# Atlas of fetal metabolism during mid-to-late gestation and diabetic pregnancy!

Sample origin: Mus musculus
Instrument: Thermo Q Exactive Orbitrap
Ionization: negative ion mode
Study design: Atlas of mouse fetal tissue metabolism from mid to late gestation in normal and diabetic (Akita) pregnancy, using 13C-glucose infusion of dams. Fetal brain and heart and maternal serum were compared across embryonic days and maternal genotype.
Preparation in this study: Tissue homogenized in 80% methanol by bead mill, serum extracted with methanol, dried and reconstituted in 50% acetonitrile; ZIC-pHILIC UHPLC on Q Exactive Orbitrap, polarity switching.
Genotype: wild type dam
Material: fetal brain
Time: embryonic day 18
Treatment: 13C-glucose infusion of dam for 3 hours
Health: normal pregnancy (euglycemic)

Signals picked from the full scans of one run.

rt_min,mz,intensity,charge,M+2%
6.55,272.052,4.2e4,-,-
6.55,218.939,4.0e4,-,-
6.55,220.038,3.9e4,-,-
6.55,206.787,3.8e4,-,-
6.55,295.049,3.5e4,-,-
6.55,219.035,3.5e4,-,-
6.55,223.048,3.3e4,-,-
6.55,268.928,3.1e4,-,-
6.55,211.081,3.1e4,-,-
6.55,226.976,2.7e4,-,-
6.55,74.960,2.7e4,-,-
6.55,204.790,2.6e4,-,-
6.55,188.065,2.6e4,-,-
6.55,246.959,2.5e4,-,-
6.55,283.027,2.3e4,-,-
6.55,292.003,1.4e4,-,-
6.60,164.834,1.7e5,-,-
6.60,92.926,1.4e5,-,-
6.60,165.032,1.2e5,-,-
6.60,94.923,1.0e5,-,-
6.60,221.051,9.3e4,-,-
6.60,239.113,6.7e4,-,-
6.60,312.906,4.4e4,-,-
6.60,224.011,4.3e4,-,-
6.60,190.049,3.5e4,-,-
6.60,152.881,3.5e4,-,-
6.60,150.884,3.0e4,-,-
6.60,96.965,2.7e4,-,-
6.60,191.065,2.4e4,-,-
6.60,808.112,2.4e4,-,-
6.60,288.954,1.6e4,-,-
6.65,201.800,7.3e4,-,-
6.65,132.866,6.6e4,-,-
6.65,304.013,6.4e4,-,-
6.65,196.063,6.0e4,-,-
6.65,252.882,5.3e4,-,-
6.65,255.820,5.0e4,-,-
6.65,134.863,4.6e4,-,-
6.65,96.978,4.3e4,-,-
6.65,369.082,4.2e4,-,-
6.65,193.813,3.5e4,-,-
6.65,226.952,3.4e4,-,-
6.65,98.972,2.8e4,-,-
6.65,358.123,2.6e4,-,-
6.65,170.831,2.5e4,-,-
6.65,254.695,2.4e4,-,-
6.65,182.975,2.2e4,-,-
6.71,326.062,1.7e5,-,-
6.71,348.084,1.7e5,-,-
6.71,305.042,1.2e5,-,-
6.71,260.996,1.0e5,-,-
6.71,262.994,1.0e5,-,-
6.71,227.032,8.3e4,-,-
6.71,227.006,7.7e4,-,-
6.71,384.047,6.7e4,-,-
6.71,372.968,6.0e4,-,-
6.71,381.081,5.5e4,-,-
6.71,306.010,4.9e4,-,-
6.71,382.060,4.0e4,-,-
6.71,288.907,3.4e4,-,-
6.71,325.092,3.2e4,-,-
6.71,229.029,3.0e4,-,-
6.71,327.084,3.0e4,-,-
6.71,337.039,2.8e4,-,-
6.71,180.989,2.7e4,-,-
6.76,223.066,2.1e5,-,-
6.76,381.028,1.7e5,1,-
6.76,344.072,1.7e5,-,-
6.76,294.991,1.5e5,-,-
6.76,144.004,1.4e5,-,-
6.76,311.106,1.3e5,-,-
6.76,244.021,1.3e5,-,-
6.76,178.004,1.2e5,-,-
6.76,366.054,1.1e5,-,-
6.76,118.062,1.1e5,-,-
6.76,187.090,1.0e5,-,-
6.76,131.044,9.5e4,-,-
6.76,225.063,8.9e4,-,-
6.76,220.056,8.7e4,-,-
6.76,245.005,8.6e4,-,-
6.76,286.910,8.0e4,-,-
6.76,418.109,6.9e4,-,-
6.76,300.000,6.8e4,-,-
6.76,195.076,6.7e4,-,-
6.76,346.069,6.0e4,-,-
6.76,214.994,5.6e4,-,-
6.76,209.932,5.4e4,-,-
6.76,371.134,5.2e4,-,-
6.76,363.020,5.2e4,-,-
6.76,192.049,4.7e4,-,-
6.76,285.043,4.7e4,-,-
6.76,132.064,4.4e4,-,-
6.76,118.057,4.4e4,-,-
6.76,500.122,4.4e4,-,-
6.76,363.077,4.3e4,-,-
6.76,184.080,3.9e4,-,-
6.76,290.989,3.8e4,-,-
6.76,364.982,3.8e4,-,-
6.76,373.096,3.6e4,-,-
6.76,293.995,3.5e4,-,-
6.76,390.978,3.4e4,-,-
6.76,191.037,3.4e4,-,-
6.76,379.013,3.2e4,-,-
6.76,72.991,3.2e4,-,-
6.76,519.182,3.1e4,-,-
6.76,247.002,3.0e4,-,-
6.76,118.040,2.6e4,-,-
6.76,208.044,2.6e4,-,-
6.76,232.922,2.5e4,-,-
6.81,195.008,1.8e5,-,-
6.81,276.093,1.7e5,-,-
6.81,74.023,1.6e5,-,-
6.81,72.007,1.6e5,-,-
6.81,119.033,1.4e5,-,-
6.81,300.118,1.3e5,-,-
6.81,195.018,1.2e5,-,-
6.81,256.048,1.2e5,-,-
6.81,292.014,1.2e5,-,-
6.81,308.113,1.1e5,-,-
6.81,114.029,1.0e5,-,-
6.81,247.048,9.7e4,-,-
6.81,288.118,8.7e4,-,-
6.81,158.041,8.2e4,-,-
6.81,210.031,7.9e4,-,-
6.81,249.055,7.9e4,-,-
6.81,320.999,7.3e4,-,-
6.81,319.001,7.2e4,-,-
6.81,377.127,6.8e4,-,-
6.81,395.009,6.0e4,-,-
6.81,226.985,5.9e4,-,-
6.81,344.107,5.5e4,-,-
6.81,318.010,5.3e4,-,-
6.81,246.018,4.8e4,-,-
6.81,298.112,4.8e4,-,-
6.81,88.002,4.5e4,-,-
6.81,245.093,4.4e4,-,-
6.81,119.046,4.3e4,-,-
6.81,97.002,4.1e4,-,-
6.81,190.989,3.9e4,-,-
6.81,349.061,3.8e4,-,-
6.81,171.075,3.6e4,-,-
6.81,321.045,3.5e4,-,-
6.81,318.061,3.5e4,-,-
6.81,250.048,3.4e4,-,-
6.81,288.990,3.4e4,-,-
6.81,140.031,3.3e4,-,-
6.81,228.062,3.2e4,-,-
6.81,216.049,3.0e4,-,-
6.81,187.070,2.8e4,-,-
6.81,215.054,2.3e4,-,-
6.86,181.964,2.1e5,-,-
6.86,115.002,1.9e5,-,-
6.86,322.092,1.8e5,-,-
6.86,299.022,1.8e5,-,-
6.86,118.063,1.5e5,-,-
6.86,391.106,1.4e5,-,-
6.86,399.092,1.3e5,-,-
6.86,328.122,1.2e5,-,-
6.86,118.044,1.2e5,-,-
6.86,146.044,1.0e5,-,-
6.86,376.999,9.9e4,-,-
6.86,118.053,9.9e4,-,-
6.86,405.122,9.0e4,-,-
6.86,198.059,8.4e4,-,-
6.86,209.064,8.3e4,-,-
6.86,274.175,7.9e4,-,-
6.86,384.116,6.6e4,-,-
6.86,302.070,6.5e4,-,-
6.86,177.038,6.3e4,-,-
6.86,405.085,5.9e4,-,-
6.86,201.069,5.9e4,-,-
6.86,134.044,4.8e4,-,-
6.86,130.012,4.6e4,-,-
6.86,278.061,4.5e4,-,-
6.86,401.090,4.4e4,-,-
6.86,368.122,4.3e4,-,-
6.86,321.095,4.1e4,-,-
6.86,118.043,4.0e4,-,-
6.91,401.054,2.1e5,1,-
6.91,431.100,2.0e5,1,-
6.91,297.970,1.7e5,-,-
6.91,443.118,1.6e5,-,-
6.91,309.091,1.2e5,-,-
6.91,231.096,1.1e5,-,-
6.91,449.111,9.9e4,-,-
6.91,182.971,9.6e4,-,-
6.91,195.057,8.4e4,-,-
6.91,366.118,7.8e4,-,-
6.91,357.065,6.8e4,-,-
6.91,413.107,5.4e4,-,-
6.91,386.091,3.5e4,-,-
6.96,314.016,1.9e5,-,-
6.96,306.084,1.9e5,-,-
6.96,149.043,1.7e5,-,-
6.96,334.079,1.6e5,-,-
6.96,369.064,6.8e4,-,-
6.96,183.028,6.6e4,-,-
6.96,221.065,4.3e4,-,-
6.96,143.033,3.6e4,-,-
6.96,94.989,2.8e4,-,-
